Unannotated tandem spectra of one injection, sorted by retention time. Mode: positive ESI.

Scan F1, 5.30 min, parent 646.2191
Intense, >25% at m/z 149.0591 / 177.0252 / 332.1042 / 337.1022.
Moderate, 5-25% at m/z 140.0107 / 177.1106 / 195.0441 / 207.1003 / 261.1365 / 276.0419 / 333.1046 / 333.2188 / 334.0987 / 405.1948 / 411.1408 / 438.4799.
Faint, <5% at m/z 131.0850 / 268.1806.

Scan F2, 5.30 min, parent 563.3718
Intense, >25% at m/z 337.1021 / 563.3740.
Moderate, 5-25% at m/z 131.0843 / 149.0581 / 233.0782 / 235.1313 / 249.0418 / 249.1072 / 251.1124 / 261.1074 / 308.1807 / 321.1935 / 338.1050 / 353.2337 / 359.2330 / 365.1323 / 417.0481 / 419.1711.

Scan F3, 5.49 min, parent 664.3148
Intense, >25% at m/z 337.1025 / 353.0977.
Moderate, 5-25% at m/z 149.0601 / 354.1022.
Faint, <5% at m/z 158.1063 / 351.1792.

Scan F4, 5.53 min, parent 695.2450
Intense, >25% at m/z 353.0973 / 365.1352.
Moderate, 5-25% at m/z 354.1012 / 366.1399 / 367.1394.

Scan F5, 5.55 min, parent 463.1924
Intense, >25% at m/z 463.1927.
Moderate, 5-25% at m/z 133.0662 / 151.1475 / 163.0811 / 164.9164 / 179.1060 / 199.0454 / 205.0388 / 217.0630 / 220.1392 / 229.0653 / 233.0780 / 240.1074 / 251.1332 / 260.9680 / 277.0915 / 366.2900 / 461.2516.

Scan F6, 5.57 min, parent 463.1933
Intense, >25% at m/z 347.1093 / 463.1913.
Moderate, 5-25% at m/z 89.9523 / 105.0353 / 130.0620 / 164.0770 / 233.0766 / 239.1727 / 246.0051 / 251.1232 / 291.1355 / 317.1544 / 341.1617 / 348.1125 / 350.1070 / 361.1588 / 375.1317 / 400.3153.

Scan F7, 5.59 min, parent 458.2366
Intense, >25% at m/z 149.0594.
Moderate, 5-25% at m/z 105.0306 / 109.1022 / 115.0422 / 117.0748 / 150.0642 / 163.0729 / 200.1271 / 215.0242 / 220.0935 / 226.0709 / 253.1406 / 268.1299 / 272.9973 / 285.0668 / 309.1382 / 371.0633 / 424.0689.

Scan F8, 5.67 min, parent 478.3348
Intense, >25% at m/z 233.0774.
Moderate, 5-25% at m/z 149.0626 / 163.0447 / 163.0718 / 164.9316 / 190.9821 / 206.1006 / 207.1070 / 237.0662 / 249.0486 / 269.1301 / 280.2600 / 280.8073 / 312.1718 / 316.2815 / 317.2859 / 337.1567 / 475.2932.

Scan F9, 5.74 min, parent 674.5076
Intense, >25% at m/z 163.0759 / 365.1347.
Moderate, 5-25% at m/z 149.0572 / 164.0776 / 209.1317 / 211.1435 / 233.0755 / 239.1457 / 253.1498 / 300.9858 / 337.1037 / 338.1061 / 357.2008 / 359.1478 / 359.1696 / 360.1451 / 416.4959 / 459.2735.

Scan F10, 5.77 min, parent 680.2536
Intense, >25% at m/z 337.1038 / 365.1339.
Moderate, 5-25% at m/z 338.1058 / 366.1370.
Faint, <5% at m/z 367.1425.

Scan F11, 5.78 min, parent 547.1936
Intense, >25% at m/z 337.1038.
Moderate, 5-25% at m/z 233.0772 / 338.1067 / 339.1099.

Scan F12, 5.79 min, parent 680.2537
Intense, >25% at m/z 337.1027 / 365.1343.
Moderate, 5-25% at m/z 338.1062 / 366.1376.
Faint, <5% at m/z 367.1389.

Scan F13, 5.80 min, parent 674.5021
Intense, >25% at m/z 337.1062 / 365.1341.
Moderate, 5-25% at m/z 117.0859 / 149.0586 / 150.0566 / 163.0783 / 164.0785 / 233.1704 / 280.1994 / 302.2154 / 315.1384 / 323.0767 / 359.1848 / 360.2057 / 361.1901 / 494.6608 / 521.1375 / 536.1485.

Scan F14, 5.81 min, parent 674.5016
Intense, >25% at m/z 163.0733 / 337.1024 / 365.1331.
Moderate, 5-25% at m/z 117.0900 / 121.0676 / 162.0970 / 164.0754 / 175.1337 / 177.1065 / 195.1160 / 233.1712 / 237.1600 / 276.2048 / 280.0936 / 308.8417 / 359.1445 / 359.1875 / 367.2643.

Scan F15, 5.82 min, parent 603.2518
Intense, >25% at m/z 337.1024 / 365.1341.
Moderate, 5-25% at m/z 261.1056 / 302.1368 / 338.1068 / 366.1393 / 416.9035.
Faint, <5% at m/z 133.1008 / 182.1004 / 189.1031 / 228.1326 / 289.0998.

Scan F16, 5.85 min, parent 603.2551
Intense, >25% at m/z 261.1070 / 337.1059 / 365.1348 / 366.1383.
Moderate, 5-25% at m/z 125.0012 / 163.0743 / 189.1101 / 213.0833 / 243.0975 / 262.1166 / 266.0367 / 289.0876 / 289.1149 / 291.1889 / 333.1512 / 335.0815 / 367.1068 / 391.1991.

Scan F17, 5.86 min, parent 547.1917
Intense, >25% at m/z 337.1039 / 338.1071.
Moderate, 5-25% at m/z 233.0775 / 335.0848.

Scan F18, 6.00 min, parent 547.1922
Intense, >25% at m/z 337.1026.
Moderate, 5-25% at m/z 233.0764 / 338.1079.
Faint, <5% at m/z 545.3451.

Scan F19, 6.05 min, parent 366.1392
Intense, >25% at m/z 105.0332 / 149.0594.
Moderate, 5-25% at m/z 106.0376 / 150.0630 / 152.9962 / 181.0495 / 215.0229.
Faint, <5% at m/z 180.9894 / 217.0472.

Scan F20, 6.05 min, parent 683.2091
Intense, >25% at m/z 217.0464 / 337.1035 / 338.1069.
Moderate, 5-25% at m/z 149.0585 / 365.1319 / 366.1406 / 369.0931 / 370.0997.
Faint, <5% at m/z 339.1114 / 366.1007 / 367.1414.

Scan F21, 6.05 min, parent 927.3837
Intense, >25% at m/z 927.3816.
Moderate, 5-25% at m/z 337.1001 / 867.3573 / 868.3737 / 923.0245.
Faint, <5% at m/z 222.1333 / 306.1887 / 365.1362 / 367.2050 / 404.2202 / 425.2299 / 426.2385 / 485.2430 / 627.2881 / 747.3412 / 768.0079 / 808.3614 / 924.0106.

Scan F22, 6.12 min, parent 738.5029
Intense, >25% at m/z 738.5012.
Moderate, 5-25% at m/z 80.9495 / 137.0594 / 176.1382 / 179.0988 / 189.0890 / 193.1198 / 201.0667 / 365.1305 / 371.2454 / 381.1265 / 382.1346 / 395.1123 / 395.1740 / 396.1158 / 420.0900 / 609.2364 / 641.2802.

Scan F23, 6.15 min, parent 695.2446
Intense, >25% at m/z 337.1026 / 381.1303.
Moderate, 5-25% at m/z 338.1052 / 382.1328.

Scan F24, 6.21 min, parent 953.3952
Intense, >25% at m/z 953.3992.
Moderate, 5-25% at m/z 81.0272 / 219.1415 / 233.0763 / 261.1542 / 279.1560 / 311.1236 / 337.1027 / 340.1894 / 353.0828 / 381.1219 / 392.2262 / 453.2512 / 646.3235 / 673.8744 / 726.8090 / 741.2654 / 894.3770.

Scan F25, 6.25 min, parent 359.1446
Intense, >25% at m/z 105.0330 / 163.0750.
Moderate, 5-25% at m/z 106.0342 / 121.0281 / 136.9187 / 190.9523 / 208.9623.
Faint, <5% at m/z 154.9288.

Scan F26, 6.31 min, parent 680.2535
Intense, >25% at m/z 337.1033 / 365.1347.
Moderate, 5-25% at m/z 338.1058 / 366.1380.

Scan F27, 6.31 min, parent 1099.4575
Intense, >25% at m/z 1099.4585.
Moderate, 5-25% at m/z 97.0695 / 211.1315 / 227.1503 / 290.1768 / 337.1011 / 477.2578 / 491.0314 / 597.3011 / 658.3892 / 1039.4005 / 1096.5302.
Faint, <5% at m/z 363.2093 / 618.3052 / 672.9829 / 673.3295 / 787.1139 / 979.3906.

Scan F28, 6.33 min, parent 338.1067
Intense, >25% at m/z 105.0342 / 146.0689 / 149.0602 / 182.9922 / 197.0088 / 201.0012 / 215.0244 / 216.0257 / 219.0135 / 338.1021.
Moderate, 5-25% at m/z 106.0355 / 164.9873 / 178.9959 / 180.0047 / 218.9797 / 220.0170 / 233.0444 / 245.0274.

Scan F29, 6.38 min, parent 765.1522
Intense, >25% at m/z 451.0363 / 469.0475.
Moderate, 5-25% at m/z 337.1022 / 452.0353 / 470.0481 / 471.0461.

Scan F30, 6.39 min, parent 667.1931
Intense, >25% at m/z 353.0775.
Moderate, 5-25% at m/z 337.1043 / 351.1216 / 354.0797 / 355.0737 / 355.2127 / 373.2237 / 391.2337.
Faint, <5% at m/z 338.1071.

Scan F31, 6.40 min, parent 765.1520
Intense, >25% at m/z 451.0355 / 469.0474.
Moderate, 5-25% at m/z 337.1036 / 452.0391 / 470.0520 / 471.0452.
Faint, <5% at m/z 338.1061.

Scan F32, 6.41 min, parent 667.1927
Intense, >25% at m/z 337.1021 / 353.0768 / 354.0805.
Moderate, 5-25% at m/z 338.1089 / 351.1212 / 352.1260 / 355.0788 / 373.2214 / 391.2360 / 665.4382.
Faint, <5% at m/z 334.0968.

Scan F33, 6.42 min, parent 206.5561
Intense, >25% at m/z 105.0335 / 160.9911 / 178.9997 / 197.0107.
Moderate, 5-25% at m/z 109.1013 / 137.0438 / 144.9944 / 147.9949 / 148.0856 / 163.0273 / 166.9953 / 180.0029 / 184.0058 / 200.9667 / 202.0158.
Faint, <5% at m/z 95.0628 / 165.9910 / 198.0182.

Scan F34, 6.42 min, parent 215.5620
Intense, >25% at m/z 105.0336 / 160.9884 / 178.9977 / 197.0108 / 202.0133.
Moderate, 5-25% at m/z 78.0505 / 95.0143 / 105.0641 / 106.0372 / 121.0675 / 149.0575 / 151.0094 / 165.9961 / 168.0151 / 176.0999 / 179.0334 / 183.0312 / 184.0031.

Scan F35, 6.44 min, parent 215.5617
Intense, >25% at m/z 105.0330 / 179.0013 / 197.0102 / 202.0138.
Moderate, 5-25% at m/z 106.0379 / 107.0368 / 160.9901 / 161.9968 / 180.0046 / 184.0069 / 199.0483.
Faint, <5% at m/z 77.0373 / 141.0201 / 147.9762 / 197.1075 / 212.9802.

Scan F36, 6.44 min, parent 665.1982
Intense, >25% at m/z 337.1026.
Moderate, 5-25% at m/z 338.1048 / 353.0753.
Faint, <5% at m/z 149.0584.

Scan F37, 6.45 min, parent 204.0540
Intense, >25% at m/z 105.0327 / 160.9889 / 165.9953 / 178.9997 / 184.0027 / 197.0105 / 202.0124.
Moderate, 5-25% at m/z 104.0592 / 116.9884 / 117.0715 / 136.9664 / 147.9844 / 148.1068 / 156.0973 / 157.1029 / 159.0940 / 175.9636 / 185.1292.

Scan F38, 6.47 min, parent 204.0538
Intense, >25% at m/z 105.0336 / 160.9903 / 179.0008 / 197.0106 / 202.0160.
Moderate, 5-25% at m/z 77.0399 / 95.0493 / 134.0109 / 165.9990 / 180.0043 / 190.0901.

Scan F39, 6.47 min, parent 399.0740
Intense, >25% at m/z 105.0349 / 149.0583 / 179.0007 / 215.0230.
Moderate, 5-25% at m/z 84.9599 / 99.0862 / 149.1362 / 159.0558 / 160.9917 / 162.0682 / 197.0125 / 202.0208 / 209.1171 / 221.1509 / 283.0877 / 285.0735 / 378.3570 / 399.0779.

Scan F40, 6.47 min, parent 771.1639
Intense, >25% at m/z 337.1032.
Moderate, 5-25% at m/z 133.0858 / 338.1073 / 339.2466 / 373.2259 / 455.1465 / 457.0410 / 461.2313 / 469.0529 / 475.0419 / 768.4547.
Faint, <5% at m/z 451.0390 / 459.0309 / 471.0449.

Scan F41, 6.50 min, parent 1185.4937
Intense, >25% at m/z 1185.4927.
Moderate, 5-25% at m/z 337.1038 / 684.3462 / 1125.4695.
Faint, <5% at m/z 227.1422 / 323.1953 / 329.2125 / 338.1035 / 444.2569 / 526.1657 / 555.1056 / 624.3132 / 744.3614 / 807.9650 / 999.9257 / 1045.4945 / 1064.1887 / 1181.5402.

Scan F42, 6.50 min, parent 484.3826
Intense, >25% at m/z 105.0341 / 149.0583.
Moderate, 5-25% at m/z 225.0542 / 226.0647 / 267.0475 / 303.0674 / 326.1092 / 327.1087 / 330.0944 / 331.0845 / 355.0989 / 357.2430 / 459.1261 / 460.1283.
Faint, <5% at m/z 150.0655 / 161.1452 / 177.1163 / 253.0899.

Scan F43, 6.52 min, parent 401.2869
Intense, >25% at m/z 401.2854.
Moderate, 5-25% at m/z 105.0354 / 149.0593 / 197.0098 / 215.0206 / 399.3097.
Faint, <5% at m/z 163.0755 / 164.9841 / 191.0887 / 246.0670 / 271.0692 / 285.0613 / 301.0910 / 333.1347 / 357.2497 / 358.2061 / 361.1003 / 369.2153.

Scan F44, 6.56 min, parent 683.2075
Intense, >25% at m/z 233.0777 / 337.1032 / 338.1066 / 353.0975 / 365.1340 / 366.1382.
Moderate, 5-25% at m/z 234.0830 / 339.1049 / 354.0998 / 367.1394.
Faint, <5% at m/z 387.0699 / 405.0855.

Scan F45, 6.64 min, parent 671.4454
Intense, >25% at m/z 149.0593 / 163.0741 / 337.1021 / 338.1014 / 339.1073.
Moderate, 5-25% at m/z 89.0606 / 177.1161 / 178.1140 / 277.2121 / 303.1638 / 321.2342 / 353.0735 / 357.1440 / 359.1552 / 365.1328 / 461.2060 / 538.1566 / 671.4398.

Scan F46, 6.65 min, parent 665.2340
Intense, >25% at m/z 337.1028 / 351.1184.
Moderate, 5-25% at m/z 338.1076 / 352.1223.

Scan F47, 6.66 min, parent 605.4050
Intense, >25% at m/z 133.0844 / 177.1136 / 337.1042 / 365.1339.
Moderate, 5-25% at m/z 89.0650 / 131.0718 / 166.0973 / 221.1295 / 233.1913 / 261.1093 / 277.2129 / 278.2153 / 291.1926 / 301.7145 / 350.1021 / 351.1212 / 366.1356 / 582.3156.

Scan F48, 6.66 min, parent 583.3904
Intense, >25% at m/z 277.2161 / 337.1051 / 351.1170.
Moderate, 5-25% at m/z 87.0458 / 89.0609 / 121.0661 / 133.0871 / 166.0936 / 177.1099 / 233.1884 / 267.1555 / 282.1775 / 338.1049 / 352.1266 / 353.0976 / 365.1265 / 574.8686 / 581.3447.

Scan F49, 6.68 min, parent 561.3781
Intense, >25% at m/z 133.0858 / 351.1193.
Moderate, 5-25% at m/z 147.0790 / 165.0889 / 177.1101 / 209.1135 / 221.1416 / 233.0760 / 233.1902 / 245.1355 / 277.2204 / 283.1756 / 297.1624 / 321.2471 / 337.1036 / 352.1255 / 495.2558 / 559.3093.

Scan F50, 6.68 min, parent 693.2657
Intense, >25% at m/z 351.1184 / 365.1348.
Moderate, 5-25% at m/z 163.0753 / 352.1211 / 366.1405 / 367.1437.

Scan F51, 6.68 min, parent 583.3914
Intense, >25% at m/z 337.1039 / 351.1200 / 352.1223.
Moderate, 5-25% at m/z 131.0673 / 133.0859 / 204.1236 / 233.1871 / 267.1547 / 338.1049 / 345.1711 / 353.0971 / 452.5124 / 467.0323 / 495.2559 / 569.4276.
Faint, <5% at m/z 165.0854 / 233.0731 / 277.2162.

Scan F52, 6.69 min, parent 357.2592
Intense, >25% at m/z 105.0341 / 163.0712.
Moderate, 5-25% at m/z 87.0473 / 87.9076 / 109.0597 / 133.0985 / 150.0584 / 164.0806 / 186.0978 / 249.1486 / 259.1376 / 270.0062 / 275.1569 / 311.1511 / 347.2366 / 349.1265 / 355.2543 / 355.2835.

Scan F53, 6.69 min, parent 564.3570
Intense, >25% at m/z 337.1031 / 351.1174.
Moderate, 5-25% at m/z 89.0614 / 133.0884 / 147.0824 / 233.0798 / 338.1095 / 339.1077 / 352.1223 / 469.0516.
Faint, <5% at m/z 175.0991 / 221.1375 / 353.1240 / 495.2577.

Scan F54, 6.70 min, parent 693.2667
Intense, >25% at m/z 351.1176 / 365.1342.
Moderate, 5-25% at m/z 352.1207 / 366.1396.
Faint, <5% at m/z 367.1408.

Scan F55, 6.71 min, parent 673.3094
Intense, >25% at m/z 345.1783.
Moderate, 5-25% at m/z 149.0610 / 163.0764 / 289.1153 / 346.1834 / 351.1200 / 352.1139.
Faint, <5% at m/z 309.2790 / 365.1312.

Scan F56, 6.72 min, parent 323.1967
Intense, >25% at m/z 109.0056 / 136.9990.
Moderate, 5-25% at m/z 155.0102.
Faint, <5% at m/z 137.0576.

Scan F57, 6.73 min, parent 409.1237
Intense, >25% at m/z 320.2580.
Moderate, 5-25% at m/z 86.0973 / 91.0559 / 105.0321 / 119.0510 / 131.0802 / 149.0599 / 161.1315 / 163.1141 / 181.0277 / 204.1415 / 215.0218 / 244.9135 / 249.0450 / 285.1266 / 300.1944 / 369.2319 / 388.7981.

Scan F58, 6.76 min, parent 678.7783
Intense, >25% at m/z 337.1035 / 365.1346.
Moderate, 5-25% at m/z 133.0861 / 177.1116 / 221.1363 / 247.2029 / 291.2300 / 338.1060 / 366.1387.
Faint, <5% at m/z 351.1175 / 451.2245.

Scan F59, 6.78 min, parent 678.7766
Intense, >25% at m/z 337.1030 / 365.1345.
Moderate, 5-25% at m/z 89.0605 / 133.0861 / 177.1119 / 221.1370 / 247.2042 / 291.2304 / 338.1064 / 366.1382.
Faint, <5% at m/z 165.0890.

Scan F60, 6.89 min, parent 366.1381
Intense, >25% at m/z 105.0328 / 366.1395.
Moderate, 5-25% at m/z 133.1077 / 157.0999 / 160.9900 / 163.0871 / 186.9917 / 196.8663 / 197.0170 / 208.0908 / 216.0258 / 219.2199 / 259.0393 / 283.0395 / 287.1514 / 331.2228.

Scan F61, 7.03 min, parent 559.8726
Intense, >25% at m/z 121.0649 / 133.0850 / 165.0918 / 177.1101 / 209.1178 / 247.2039 / 291.2298.
Moderate, 5-25% at m/z 89.0616 / 131.0712 / 155.0974 / 166.0908 / 175.0952 / 221.1379 / 265.1616 / 273.2188 / 283.1715 / 292.2307 / 451.2278.

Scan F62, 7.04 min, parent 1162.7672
Intense, >25% at m/z 177.1115 / 1162.7650.
Moderate, 5-25% at m/z 87.0466 / 131.0716 / 133.0839 / 175.0960 / 191.1054 / 212.1353 / 235.1449 / 247.2007 / 261.2272 / 291.2338 / 309.1912 / 335.2611 / 365.1311 / 1145.7521 / 1146.7369 / 1147.7593.

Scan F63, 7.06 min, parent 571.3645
Intense, >25% at m/z 89.0598 / 133.0850 / 149.0593 / 165.0899 / 177.1128 / 247.2051 / 291.2322 / 365.1302.
Moderate, 5-25% at m/z 105.0334 / 147.0815 / 163.0741 / 191.1057 / 193.0854 / 209.1149 / 210.1183 / 407.2038 / 451.2257 / 495.2560.

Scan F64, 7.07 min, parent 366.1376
Intense, >25% at m/z 105.0336 / 366.1370.
Moderate, 5-25% at m/z 163.0765 / 164.0791 / 215.0177 / 243.0977 / 244.1019.
Faint, <5% at m/z 101.0573 / 106.0272 / 180.9919 / 187.1116 / 201.0090 / 234.0347 / 240.0337 / 243.1645 / 245.1020 / 343.0656 / 355.0500.

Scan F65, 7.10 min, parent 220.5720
Intense, >25% at m/z 105.0340 / 179.0002 / 197.0118 / 215.0223.
Moderate, 5-25% at m/z 106.0376 / 147.9819 / 160.9906 / 202.0101 / 216.0327.
Faint, <5% at m/z 198.0174.

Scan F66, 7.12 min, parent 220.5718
Intense, >25% at m/z 105.0340 / 197.0108 / 215.0222.
Moderate, 5-25% at m/z 106.0388 / 147.9823 / 160.9899 / 179.0019 / 184.0047 / 202.0104 / 212.9854 / 216.0235.
Faint, <5% at m/z 117.0023 / 118.9800 / 135.0501 / 201.9736 / 209.0321.

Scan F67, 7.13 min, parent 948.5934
Intense, >25% at m/z 948.5912.
Moderate, 5-25% at m/z 133.0866 / 291.2279 / 365.1313 / 427.3540.
Faint, <5% at m/z 131.0650 / 149.1293 / 163.0732 / 478.5416 / 605.0331 / 606.0189 / 608.3367 / 651.3007 / 675.2912 / 735.3163 / 775.9509 / 944.6378 / 946.5836.

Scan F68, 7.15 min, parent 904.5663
Intense, >25% at m/z 904.5653.
Moderate, 5-25% at m/z 365.1341.
Faint, <5% at m/z 95.0497 / 133.0868 / 222.8789 / 233.1734 / 292.2395 / 309.2018 / 366.1394 / 402.3168 / 453.2507 / 548.8419 / 563.8139 / 692.2723 / 692.8041 / 883.5950 / 901.6236 / 902.5677.

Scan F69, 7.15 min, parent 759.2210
Intense, >25% at m/z 399.1094 / 417.0766 / 435.0872.
Moderate, 5-25% at m/z 133.0860 / 365.1338 / 381.0965 / 400.1118 / 413.1269 / 418.0785 / 419.0662 / 436.0882 / 437.0852 / 438.0855 / 756.4631 / 756.9579 / 757.4584.
Faint, <5% at m/z 418.2256.

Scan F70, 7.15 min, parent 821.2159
Intense, >25% at m/z 365.1336 / 479.0674 / 497.0777.
Moderate, 5-25% at m/z 163.0738 / 366.1395 / 375.0437 / 480.0709 / 498.0844 / 499.0788 / 817.5206.

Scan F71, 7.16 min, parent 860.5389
Intense, >25% at m/z 860.5404.
Moderate, 5-25% at m/z 365.1306.
Faint, <5% at m/z 222.1379 / 305.1072 / 410.3325 / 460.0378 / 470.7375 / 479.3578 / 515.1641 / 517.3918 / 518.4027 / 571.3480 / 701.3982 / 707.2874 / 709.2925 / 856.5602 / 857.5641 / 857.6225.

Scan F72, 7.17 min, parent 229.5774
Intense, >25% at m/z 105.0338 / 215.0222.
Moderate, 5-25% at m/z 160.9906 / 179.0009 / 184.0015 / 197.0137 / 202.0107 / 216.0257.
Faint, <5% at m/z 77.0372 / 106.0361 / 147.9875.

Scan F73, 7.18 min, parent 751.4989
Intense, >25% at m/z 133.0864 / 411.1276 / 751.5060.
Moderate, 5-25% at m/z 134.0865 / 175.0974 / 177.1171 / 261.2212 / 291.2287 / 292.2345 / 305.2444 / 365.1360 / 409.1585 / 412.1298 / 413.1241 / 413.2071 / 451.2210 / 742.9836 / 749.5004.

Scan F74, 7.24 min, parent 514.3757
Intense, >25% at m/z 133.0875 / 163.0739 / 177.1117 / 221.1381 / 283.1789 / 327.1985 / 362.1221 / 495.3905.
Moderate, 5-25% at m/z 89.0625 / 135.1254 / 146.0943 / 165.0678 / 166.0900 / 213.2183 / 309.1932 / 328.2032 / 333.1791 / 503.1360.

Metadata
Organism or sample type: Homo sapiens
Acquired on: maXis
Study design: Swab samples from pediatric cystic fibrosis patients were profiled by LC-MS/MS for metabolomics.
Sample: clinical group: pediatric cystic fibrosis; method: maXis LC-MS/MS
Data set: Pediatric CF samples
